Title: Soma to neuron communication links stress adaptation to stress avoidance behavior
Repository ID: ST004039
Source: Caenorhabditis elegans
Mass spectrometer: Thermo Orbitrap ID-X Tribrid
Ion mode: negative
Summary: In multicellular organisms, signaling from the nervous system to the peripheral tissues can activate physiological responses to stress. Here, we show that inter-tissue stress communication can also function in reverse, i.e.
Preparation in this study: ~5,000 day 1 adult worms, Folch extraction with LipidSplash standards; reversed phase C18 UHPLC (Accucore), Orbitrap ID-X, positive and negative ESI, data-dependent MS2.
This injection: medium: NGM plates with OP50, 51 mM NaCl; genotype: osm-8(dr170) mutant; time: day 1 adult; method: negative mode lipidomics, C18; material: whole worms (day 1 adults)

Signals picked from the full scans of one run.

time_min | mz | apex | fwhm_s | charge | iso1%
2.01 | 579.302 | 3.7e4 | 15 | - | -
2.04 | 317.212 | 1.3e5 | 33 | - | -
2.04 | 340.249 | 5.8e4 | 6 | - | -
2.04 | 526.258 | 5.3e4 | 6 | - | -
2.04 | 647.071 | 4.5e4 | 9 | - | -
2.04 | 405.249 | 4.3e4 | 24 | - | -
2.04 | 411.202 | 4.1e4 | 44 | - | -
2.04 | 303.153 | 4.1e4 | 9 | - | -
2.04 | 281.176 | 3.9e4 | 21 | - | -
2.06 | 416.022 | 4.0e4 | 52 | - | -
2.09 | 376.249 | 1.4e5 | 12 | 1 | 29
2.09 | 566.997 | 1.0e5 | 8 | - | -
2.09 | 325.184 | 8.0e4 | 12 | - | -
2.09 | 321.243 | 5.2e4 | 27 | - | -
2.09 | 357.207 | 5.0e4 | 14 | - | -
2.09 | 398.982 | 3.8e4 | 20 | - | -
2.09 | 585.008 | 3.7e4 | 35 | - | -
2.12 | 385.202 | 1.7e5 | 9 | - | -
2.12 | 281.212 | 5.5e4 | 99 | - | -
2.12 | 587.307 | 5.2e4 | 29 | - | -
2.12 | 389.290 | 4.2e4 | 46 | - | -
2.12 | 478.238 | 4.1e4 | 20 | - | -
2.12 | 288.292 | 3.9e4 | 49 | - | -
2.14 | 351.166 | 1.4e5 | 14 | - | -
2.14 | 268.228 | 1.2e5 | 12 | - | -
2.14 | 424.247 | 1.1e5 | 6 | - | -
2.14 | 346.145 | 9.7e4 | 15 | - | -
2.14 | 429.285 | 4.8e4 | 111 | - | -
2.14 | 297.098 | 4.4e4 | 32 | - | -
2.14 | 438.198 | 4.2e4 | 59 | - | -
2.14 | 281.103 | 4.1e4 | 50 | - | -
2.14 | 545.333 | 3.9e4 | 40 | - | -
2.14 | 509.028 | 3.8e4 | 17 | - | -
2.14 | 471.296 | 3.7e4 | 41 | - | -
2.17 | 450.262 | 2.3e5 | 9 | 1 | 29
2.17 | 346.260 | 4.7e4 | 46 | - | -
2.17 | 431.301 | 4.5e4 | 8 | - | -
2.17 | 605.318 | 4.4e4 | 85 | - | -
2.17 | 304.205 | 4.1e4 | 8 | - | -
2.17 | 327.108 | 4.1e4 | 93 | - | -
